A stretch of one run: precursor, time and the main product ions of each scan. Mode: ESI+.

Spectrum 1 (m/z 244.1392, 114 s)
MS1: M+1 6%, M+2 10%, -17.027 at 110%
Product m/z: 101.009 119.019 137.029 142.035 160.046 161.066 179.076 184.082 226.062 228.040
Rel. Int.: 10 100 70 61 28 90 70 5 9 23

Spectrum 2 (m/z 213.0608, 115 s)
Product m/z: 154.041 171.014 171.032 171.049
Rel. Int.: 17 68 100 38

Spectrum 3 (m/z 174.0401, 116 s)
Product m/z: 53.871 57.709 151.025 161.557 169.035 171.450
Rel. Int.: 23 19 27 22 100 26

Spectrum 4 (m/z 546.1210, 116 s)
Product m/z: 67.512 81.769 87.636 149.749 166.897 173.279 176.926 225.393 282.466 340.507
Rel. Int.: 95 96 84 76 88 78 76 77 100 79

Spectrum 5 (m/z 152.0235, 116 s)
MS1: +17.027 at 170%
Product m/z: 51.780 55.102 60.717 75.728 88.428
Rel. Int.: 74 75 86 100 81

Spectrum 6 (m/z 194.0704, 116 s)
Product m/z: 169.036 169.053 170.035 170.053 171.032
Rel. Int.: 37 56 63 79 100

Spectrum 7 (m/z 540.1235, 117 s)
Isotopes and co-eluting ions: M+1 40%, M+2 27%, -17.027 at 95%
Product m/z: 73.048 91.058 167.055 223.064 286.011 287.007 356.069 357.070 358.070 418.995
Rel. Int.: 21 100 14 17 16 14 16 22 33 52

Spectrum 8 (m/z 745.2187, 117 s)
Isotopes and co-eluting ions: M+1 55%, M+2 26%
Product m/z: 59.061 175.143 207.010 251.787 295.006 438.341 450.907
Rel. Int.: 100 15 14 15 18 18 14

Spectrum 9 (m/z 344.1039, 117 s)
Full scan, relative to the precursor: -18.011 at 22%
Product m/z: 51.913 187.860 286.010 301.057 302.060
Rel. Int.: 6 7 29 16 100

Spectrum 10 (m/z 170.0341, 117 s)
Product m/z: 82.048 92.984 99.989 109.065 109.101 126.092 152.107 170.035
Rel. Int.: 17 16 17 21 27 100 32 32

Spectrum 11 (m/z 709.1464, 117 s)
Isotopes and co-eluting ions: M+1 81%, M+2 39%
Product m/z: 127.923 196.813 281.103 353.142 380.045
Rel. Int.: 79 92 85 98 100

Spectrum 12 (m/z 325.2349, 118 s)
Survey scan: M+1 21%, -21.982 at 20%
Product m/z: 51.896 52.962 55.037 285.010 302.059
Rel. Int.: 17 16 14 31 100

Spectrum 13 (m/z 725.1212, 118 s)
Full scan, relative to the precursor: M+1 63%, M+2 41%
Product m/z: 108.147 161.033 396.257 460.070 614.405 681.879
Rel. Int.: 82 85 87 89 100 100

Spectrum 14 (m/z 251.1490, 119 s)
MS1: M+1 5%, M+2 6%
Product m/z: 149.045 167.055 169.035 209.102
Rel. Int.: 11 100 4 18

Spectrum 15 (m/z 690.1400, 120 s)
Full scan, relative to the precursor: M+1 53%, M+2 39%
Product m/z: 91.058 167.055 211.998 288.977 460.950 476.158 534.971
Rel. Int.: 38 24 23 23 35 22 100

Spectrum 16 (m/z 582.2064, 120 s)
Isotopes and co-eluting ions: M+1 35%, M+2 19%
Product m/z: 97.994 235.735 235.759 254.122 259.816 357.897 454.529
Rel. Int.: 89 90 83 80 83 79 100

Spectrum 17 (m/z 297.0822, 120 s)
Product m/z: 73.048 91.058 112.088 179.066 225.043 237.079 265.019 266.998 281.051 283.030
Rel. Int.: 14 19 4 3 17 4 6 18 29 100

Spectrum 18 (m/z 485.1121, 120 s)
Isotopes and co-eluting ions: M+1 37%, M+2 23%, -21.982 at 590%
Product m/z: 134.045 209.118 368.190 485.113
Rel. Int.: 3 3 3 100

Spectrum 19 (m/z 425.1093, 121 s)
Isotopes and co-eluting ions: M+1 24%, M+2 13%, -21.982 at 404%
Product m/z: 52.938 86.885 204.208 301.317 425.108
Rel. Int.: 25 27 37 35 100

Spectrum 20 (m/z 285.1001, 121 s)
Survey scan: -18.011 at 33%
Product m/z: 225.043 225.062 226.043 227.021 227.041 229.001 229.021 247.013 261.031 268.979
Rel. Int.: 100 36 6 18 70 7 7 4 4 4

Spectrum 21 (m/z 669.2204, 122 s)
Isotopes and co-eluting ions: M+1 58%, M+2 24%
Product m/z: 59.061
Rel. Int.: 100

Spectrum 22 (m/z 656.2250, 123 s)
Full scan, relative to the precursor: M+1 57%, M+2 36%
Product m/z: 62.988 87.942 206.926 258.178 397.848
Rel. Int.: 79 69 91 95 100

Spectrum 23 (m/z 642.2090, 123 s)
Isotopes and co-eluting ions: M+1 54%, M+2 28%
Product m/z: 80.862 85.650 94.232 95.315 97.776 107.400 118.801 149.740 179.100 367.421
Rel. Int.: 80 69 78 83 68 89 77 85 76 100

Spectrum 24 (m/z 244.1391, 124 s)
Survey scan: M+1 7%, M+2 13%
Product m/z: 101.009 119.019 137.029 142.035 160.045 161.066 179.076 184.082 226.062 228.041
Rel. Int.: 7 100 60 54 32 77 77 7 4 9

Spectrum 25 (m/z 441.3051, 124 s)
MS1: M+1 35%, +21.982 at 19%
Product m/z: 75.892 154.083 175.045 268.944 335.975 352.080 361.280
Rel. Int.: 10 12 100 14 13 13 17

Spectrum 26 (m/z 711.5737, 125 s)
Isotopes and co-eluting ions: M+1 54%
Product m/z: 63.974 76.070 194.090 240.954 269.090 314.750 353.265 381.297
Rel. Int.: 43 52 54 63 59 66 100 95

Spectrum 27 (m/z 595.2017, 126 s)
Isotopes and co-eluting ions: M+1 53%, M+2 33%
Product m/z: 59.061 91.058 299.062
Rel. Int.: 100 5 2

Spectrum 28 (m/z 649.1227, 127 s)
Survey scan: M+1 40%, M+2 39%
Product m/z: 63.231 71.650 78.145 88.645 96.604 104.442 127.894 133.241 161.117 642.017
Rel. Int.: 75 69 69 75 82 81 94 83 83 100

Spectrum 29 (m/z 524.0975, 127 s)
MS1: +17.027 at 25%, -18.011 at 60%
Product m/z: 73.048 91.058 167.055 219.747 275.907 359.027 360.028
Rel. Int.: 33 100 30 17 21 30 43

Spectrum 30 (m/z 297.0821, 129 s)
Product m/z: 73.048 91.058 145.981 225.043 237.079 256.263 265.020 267.000 281.051 283.030
Rel. Int.: 11 28 3 15 7 20 5 19 31 100

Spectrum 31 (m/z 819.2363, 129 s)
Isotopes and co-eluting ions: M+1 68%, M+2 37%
Product m/z: 59.061 59.887 108.905 148.072 426.743
Rel. Int.: 100 16 18 23 21

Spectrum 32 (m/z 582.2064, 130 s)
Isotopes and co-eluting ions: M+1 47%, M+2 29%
Product m/z: 65.948 90.916 91.058 108.906 214.772 453.276
Rel. Int.: 75 81 100 77 82 82

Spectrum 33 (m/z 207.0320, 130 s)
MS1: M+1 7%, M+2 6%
Product m/z: 67.373 73.681 122.543 177.608 196.092
Rel. Int.: 79 78 86 92 100

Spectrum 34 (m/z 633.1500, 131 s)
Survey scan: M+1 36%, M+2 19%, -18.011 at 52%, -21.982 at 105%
Product m/z: 73.048 91.058 93.055 167.056 360.066 362.032 453.775 510.050 573.657 633.146
Rel. Int.: 19 100 16 16 9 14 10 9 9 31

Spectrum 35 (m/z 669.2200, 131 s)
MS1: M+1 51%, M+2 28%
Product m/z: 59.061 94.908 131.176 478.319 646.603
Rel. Int.: 100 3 3 3 3

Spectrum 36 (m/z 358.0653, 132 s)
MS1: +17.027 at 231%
Product m/z: 73.048 91.058 92.057 93.055 191.107 286.010 287.008 288.007 300.062 358.068
Rel. Int.: 20 100 25 24 32 11 21 45 49 35

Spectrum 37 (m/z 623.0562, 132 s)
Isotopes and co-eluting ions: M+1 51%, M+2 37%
Product m/z: 68.088 85.997 179.093 336.368 446.523 454.202 462.903 529.571 623.057
Rel. Int.: 19 14 18 17 20 19 20 20 100

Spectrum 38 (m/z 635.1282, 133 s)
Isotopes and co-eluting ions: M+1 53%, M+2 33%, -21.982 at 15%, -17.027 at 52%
Product m/z: 52.941 81.889 91.058 127.153 238.229 245.915 253.927 314.070 635.132
Rel. Int.: 6 8 18 10 11 9 10 9 100

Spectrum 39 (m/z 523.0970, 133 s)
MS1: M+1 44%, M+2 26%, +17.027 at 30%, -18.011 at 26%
Product m/z: 73.048 91.058 167.056 169.052 299.062 301.060 302.058 344.976 359.028 418.994
Rel. Int.: 17 100 26 4 8 9 5 9 23 20

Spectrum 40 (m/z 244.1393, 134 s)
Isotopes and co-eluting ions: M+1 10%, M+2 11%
Product m/z: 101.009 119.019 137.030 142.035 160.046 161.066 179.040 179.076 184.082 228.041
Rel. Int.: 8 100 63 65 32 89 4 76 6 4

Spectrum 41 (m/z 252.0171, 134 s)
Product m/z: 122.857 167.055 168.055 229.001 247.012
Rel. Int.: 37 100 91 97 57

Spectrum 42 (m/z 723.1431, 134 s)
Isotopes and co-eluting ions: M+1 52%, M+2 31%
Product m/z: 70.104 78.056 121.973 194.046 640.449
Rel. Int.: 71 80 65 69 100

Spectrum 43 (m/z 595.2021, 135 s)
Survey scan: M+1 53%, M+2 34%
Product m/z: 59.061 73.048 91.058 167.055 239.095 299.061
Rel. Int.: 100 3 13 7 3 2

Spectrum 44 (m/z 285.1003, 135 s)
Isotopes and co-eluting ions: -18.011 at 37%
Product m/z: 95.086 220.956 225.043 225.062 227.021 227.041 229.000 229.021 247.014 268.978
Rel. Int.: 3 3 100 28 19 51 5 4 4 8

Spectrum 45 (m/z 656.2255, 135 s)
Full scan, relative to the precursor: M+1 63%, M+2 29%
Product m/z: 73.047 91.058 97.858 127.975 131.032 167.055 503.322 544.543
Rel. Int.: 61 100 51 59 56 60 58 62

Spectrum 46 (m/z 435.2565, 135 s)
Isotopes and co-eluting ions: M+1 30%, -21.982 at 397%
Product m/z: 63.967 91.058 93.054 104.993 118.868 121.885 124.089 346.159
Rel. Int.: 77 89 94 99 78 78 84 100

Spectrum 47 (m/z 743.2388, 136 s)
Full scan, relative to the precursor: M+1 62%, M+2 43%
Product m/z: 59.061
Rel. Int.: 100

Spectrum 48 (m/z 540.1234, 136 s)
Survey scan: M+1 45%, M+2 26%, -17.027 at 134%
Product m/z: 73.048 91.058 167.056 223.064 285.008 299.061 356.070 358.066 400.984 418.994
Rel. Int.: 25 100 27 26 14 32 15 26 14 73

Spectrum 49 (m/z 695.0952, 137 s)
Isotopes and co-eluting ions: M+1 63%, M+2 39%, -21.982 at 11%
Product m/z: 113.140 143.966 152.865 176.212 335.363
Rel. Int.: 88 100 87 93 99

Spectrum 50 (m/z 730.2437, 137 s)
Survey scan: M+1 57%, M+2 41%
Product m/z: 80.992 85.110 113.089 279.916 326.978 472.184 577.752 608.669 647.384
Rel. Int.: 69 59 67 84 80 100 100 78 74

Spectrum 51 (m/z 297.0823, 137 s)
Product m/z: 73.048 91.058 101.091 178.135 225.043 237.079 256.263 267.000 281.051 283.030
Rel. Int.: 8 26 4 4 12 49 12 18 37 100

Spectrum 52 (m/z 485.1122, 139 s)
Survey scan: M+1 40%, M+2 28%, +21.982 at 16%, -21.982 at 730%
Product m/z: 51.202 52.459 77.167 99.191 140.302 145.450 153.143 161.619 305.183 485.113
Rel. Int.: 24 22 24 24 22 23 23 30 24 100

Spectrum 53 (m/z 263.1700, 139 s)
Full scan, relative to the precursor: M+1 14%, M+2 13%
Product m/z: 58.954 101.009 119.019 137.030 161.041 161.066 179.076 203.113
Rel. Int.: 3 4 100 56 8 95 89 5

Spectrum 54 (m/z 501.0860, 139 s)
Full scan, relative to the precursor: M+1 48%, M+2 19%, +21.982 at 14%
Product m/z: 57.024 63.262 63.389 108.501 137.727 217.485 218.648 434.658
Rel. Int.: 58 63 58 81 67 67 67 100

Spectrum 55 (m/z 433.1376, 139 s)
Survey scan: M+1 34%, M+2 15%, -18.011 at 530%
Product m/z: 73.048 91.058 247.010 324.988 344.977 346.967 359.028 363.023
Rel. Int.: 23 100 6 7 16 6 29 11

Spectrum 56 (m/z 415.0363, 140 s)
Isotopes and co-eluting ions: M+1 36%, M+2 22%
Product m/z: 73.048 91.058 119.086 285.010 303.021 326.965 344.976 355.070 373.079 415.036
Rel. Int.: 24 100 7 14 3 3 60 31 3 13

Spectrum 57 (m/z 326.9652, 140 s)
Product m/z: 68.900 165.161 225.043 312.030
Rel. Int.: 59 66 100 77

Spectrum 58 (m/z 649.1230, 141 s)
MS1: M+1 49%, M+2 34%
Product m/z: 65.001 71.739 74.514 77.838 113.614 159.486 177.510 196.728 287.159 456.506
Rel. Int.: 76 75 72 67 72 86 81 85 79 100

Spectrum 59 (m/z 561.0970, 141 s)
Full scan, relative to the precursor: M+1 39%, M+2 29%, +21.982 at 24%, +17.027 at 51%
Product m/z: 95.029 105.104 273.325 380.242 447.046
Rel. Int.: 64 62 76 74 100

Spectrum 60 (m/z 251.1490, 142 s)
Product m/z: 56.065 66.936 75.045 135.081 149.045 167.055 209.102 237.879
Rel. Int.: 4 3 5 11 14 100 24 4

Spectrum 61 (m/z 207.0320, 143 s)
Product m/z: 50.530 61.351 63.791 66.100 70.737 81.239 83.675 112.565 133.887 135.390
Rel. Int.: 64 79 75 79 89 78 79 100 95 91

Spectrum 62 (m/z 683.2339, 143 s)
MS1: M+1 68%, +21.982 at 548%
Product m/z: 59.061 147.849 184.988 268.997 294.361 349.760 510.945
Rel. Int.: 100 44 40 43 44 45 44

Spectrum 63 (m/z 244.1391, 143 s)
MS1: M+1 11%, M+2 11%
Product m/z: 101.009 119.019 137.029 142.035 160.045 161.039 161.066 179.076 184.082 228.040
Rel. Int.: 11 100 61 58 25 3 92 70 6 9

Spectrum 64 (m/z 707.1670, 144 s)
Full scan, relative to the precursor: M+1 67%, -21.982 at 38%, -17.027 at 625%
Product m/z: 59.934 95.039 215.830 493.183
Rel. Int.: 75 90 95 100

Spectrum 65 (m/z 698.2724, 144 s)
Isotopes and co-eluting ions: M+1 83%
Product m/z: 207.180 210.161 286.820 643.758
Rel. Int.: 93 91 98 100

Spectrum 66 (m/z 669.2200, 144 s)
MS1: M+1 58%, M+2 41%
Product m/z: 59.061
Rel. Int.: 100

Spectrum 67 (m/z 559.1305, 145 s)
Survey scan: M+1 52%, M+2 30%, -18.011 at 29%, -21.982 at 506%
Product m/z: 94.101 118.860 160.916 164.869 467.495 559.129
Rel. Int.: 35 40 32 37 38 100

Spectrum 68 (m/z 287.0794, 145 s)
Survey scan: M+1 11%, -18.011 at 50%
Product m/z: 86.046 91.911 117.952 227.022 227.041 229.001
Rel. Int.: 15 15 17 100 55 47

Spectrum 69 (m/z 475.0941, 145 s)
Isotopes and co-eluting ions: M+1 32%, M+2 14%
Product m/z: 73.047 91.053 91.058 115.998 344.975 415.035
Rel. Int.: 19 18 100 16 49 51

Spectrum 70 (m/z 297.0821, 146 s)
Product m/z: 73.048 91.058 183.089 225.043 237.078 256.263 265.020 267.000 281.050 283.030
Rel. Int.: 6 33 4 14 5 19 6 22 33 100

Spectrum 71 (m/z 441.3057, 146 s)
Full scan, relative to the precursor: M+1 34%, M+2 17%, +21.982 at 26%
Product m/z: 175.045 190.880 285.032 361.277 441.305
Rel. Int.: 100 10 9 11 15

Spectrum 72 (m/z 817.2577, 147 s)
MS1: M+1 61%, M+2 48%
Product m/z: 59.061 61.076 73.001 83.036 98.939 176.819 496.356 537.882 552.533
Rel. Int.: 100 3 3 3 4 3 4 4 4

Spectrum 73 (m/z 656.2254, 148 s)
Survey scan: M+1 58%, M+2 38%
Product m/z: 68.031 91.058 157.057 167.055 216.798 298.734 376.674 593.127 611.075 611.172
Rel. Int.: 42 100 48 55 47 49 47 53 55 56

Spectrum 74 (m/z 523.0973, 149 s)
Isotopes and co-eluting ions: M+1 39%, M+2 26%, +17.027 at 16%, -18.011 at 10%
Product m/z: 62.009 73.048 91.058 94.978 99.086 167.055 254.080 301.060 359.028
Rel. Int.: 5 16 100 6 5 21 7 14 17

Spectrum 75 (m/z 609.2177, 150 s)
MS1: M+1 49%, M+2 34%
Product m/z: 59.061 171.122 239.252 446.186
Rel. Int.: 100 3 3 3

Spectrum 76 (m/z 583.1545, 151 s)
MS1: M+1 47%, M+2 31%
Product m/z: 73.048 81.001 91.058 418.994 467.220
Rel. Int.: 18 4 100 10 4

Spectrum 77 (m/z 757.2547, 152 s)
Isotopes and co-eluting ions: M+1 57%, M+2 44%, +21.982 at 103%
Product m/z: 54.751 59.061 76.526 106.641 163.264 449.783 576.096
Rel. Int.: 22 100 25 23 27 26 35

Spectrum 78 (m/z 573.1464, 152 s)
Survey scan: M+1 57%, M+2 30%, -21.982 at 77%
Product m/z: 156.067 236.946 428.186 500.685 565.797 573.145
Rel. Int.: 33 38 39 43 45 100

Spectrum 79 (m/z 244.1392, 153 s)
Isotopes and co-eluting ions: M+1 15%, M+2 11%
Product m/z: 101.009 119.019 124.025 137.029 142.035 143.055 160.045 161.066 179.076 184.082
Rel. Int.: 11 100 2 57 54 3 27 79 81 5

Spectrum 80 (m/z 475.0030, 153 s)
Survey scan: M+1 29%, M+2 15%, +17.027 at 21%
Product m/z: 64.092 73.048 91.058 125.027 344.978 348.832 475.007
Rel. Int.: 10 31 100 14 19 14 16

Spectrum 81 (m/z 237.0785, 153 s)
Product m/z: 59.886 92.162 182.396 223.063 237.079
Rel. Int.: 8 10 8 12 100

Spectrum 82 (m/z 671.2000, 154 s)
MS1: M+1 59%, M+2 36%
Product m/z: 59.061 62.041 91.058 340.656
Rel. Int.: 100 10 24 12

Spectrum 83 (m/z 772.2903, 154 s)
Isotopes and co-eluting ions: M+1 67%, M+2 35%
Product m/z: 55.971 85.008 88.113 100.031 191.217 341.727
Rel. Int.: 91 77 98 84 100 97

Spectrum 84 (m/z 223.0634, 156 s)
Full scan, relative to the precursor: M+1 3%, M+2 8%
Product m/z: 72.938 120.979 127.935 163.140 192.964 207.033 218.790 223.064
Rel. Int.: 4 5 5 4 5 19 6 100

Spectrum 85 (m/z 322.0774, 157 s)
Product m/z: 60.995 273.726 281.053 299.062
Rel. Int.: 10 13 13 100

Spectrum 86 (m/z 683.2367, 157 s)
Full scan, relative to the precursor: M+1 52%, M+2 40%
Product m/z: 59.061 115.875 166.194 382.341 389.926 437.207
Rel. Int.: 100 13 11 13 13 12

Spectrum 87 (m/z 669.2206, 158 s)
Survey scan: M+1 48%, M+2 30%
Product m/z: 59.059 59.061 91.058 167.055 381.209 416.321 430.856 431.404 514.907 650.561
Rel. Int.: 16 100 47 32 17 15 18 20 20 18

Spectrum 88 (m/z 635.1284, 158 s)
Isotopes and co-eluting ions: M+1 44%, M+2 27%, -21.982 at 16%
Product m/z: 168.993 216.139 336.063 365.038 399.767
Rel. Int.: 88 77 97 100 94

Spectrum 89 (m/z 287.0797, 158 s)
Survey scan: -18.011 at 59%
Product m/z: 69.011 224.133 227.022 229.001
Rel. Int.: 42 52 100 82

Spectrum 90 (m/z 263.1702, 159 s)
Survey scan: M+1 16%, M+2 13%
Product m/z: 101.009 104.993 119.019 137.030 143.055 161.042 161.066 179.053 179.076 203.112
Rel. Int.: 6 5 100 67 5 9 100 5 89 8

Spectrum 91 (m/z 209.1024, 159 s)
Product m/z: 107.050 135.080 149.023 149.044 167.034 167.055 169.035 209.101
Rel. Int.: 4 60 84 14 4 100 6 5

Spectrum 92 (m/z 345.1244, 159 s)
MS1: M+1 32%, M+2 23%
Product m/z: 61.052 261.031 293.005 316.756
Rel. Int.: 10 100 13 14

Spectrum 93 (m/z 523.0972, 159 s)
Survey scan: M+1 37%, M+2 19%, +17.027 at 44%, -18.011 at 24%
Product m/z: 65.016 71.946 73.048 91.058 124.896
Rel. Int.: 24 24 37 100 25

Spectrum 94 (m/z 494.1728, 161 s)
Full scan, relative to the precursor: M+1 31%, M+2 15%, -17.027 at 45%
Product m/z: 51.036 58.017 60.076 98.886 122.108 214.930 245.283 308.741 409.273 482.987
Rel. Int.: 64 66 60 70 100 75 77 83 94 79

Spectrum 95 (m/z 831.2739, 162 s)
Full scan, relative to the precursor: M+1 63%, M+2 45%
Product m/z: 85.085 101.962 116.030 803.965
Rel. Int.: 86 81 88 100

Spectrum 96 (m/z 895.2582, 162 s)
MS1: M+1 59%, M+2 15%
Product m/z: 191.209 280.732 332.081 806.015 811.260
Rel. Int.: 71 71 75 100 88

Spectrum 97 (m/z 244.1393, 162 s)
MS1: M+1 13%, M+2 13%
Product m/z: 101.009 119.019 137.029 142.035 160.045 161.041 161.066 179.076 184.082 202.092
Rel. Int.: 7 100 64 57 29 4 77 68 5 3

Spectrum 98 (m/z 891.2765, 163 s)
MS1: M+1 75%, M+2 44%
Product m/z: 63.996 98.107 138.104 150.832 199.178 311.757 509.831 601.558 826.705 874.388
Rel. Int.: 75 76 85 90 87 96 100 90 96 96

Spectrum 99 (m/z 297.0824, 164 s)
Product m/z: 65.040 91.058 225.043 256.263 267.000 281.050 283.030
Rel. Int.: 5 17 15 19 18 26 100

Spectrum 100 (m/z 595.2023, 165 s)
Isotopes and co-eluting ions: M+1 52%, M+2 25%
Product m/z: 59.061 76.073 91.058 167.055 460.660
Rel. Int.: 100 28 51 29 29

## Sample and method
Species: Homo sapiens
Mass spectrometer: Thermo Scientific Q Exactive Orbitrap
Time: run-in end (before transplantation)
Method: lipidomics positive mode
Material: cerebrospinal fluid
Treatment: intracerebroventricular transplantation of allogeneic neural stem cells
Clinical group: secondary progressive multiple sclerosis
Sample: time group: REND
Study: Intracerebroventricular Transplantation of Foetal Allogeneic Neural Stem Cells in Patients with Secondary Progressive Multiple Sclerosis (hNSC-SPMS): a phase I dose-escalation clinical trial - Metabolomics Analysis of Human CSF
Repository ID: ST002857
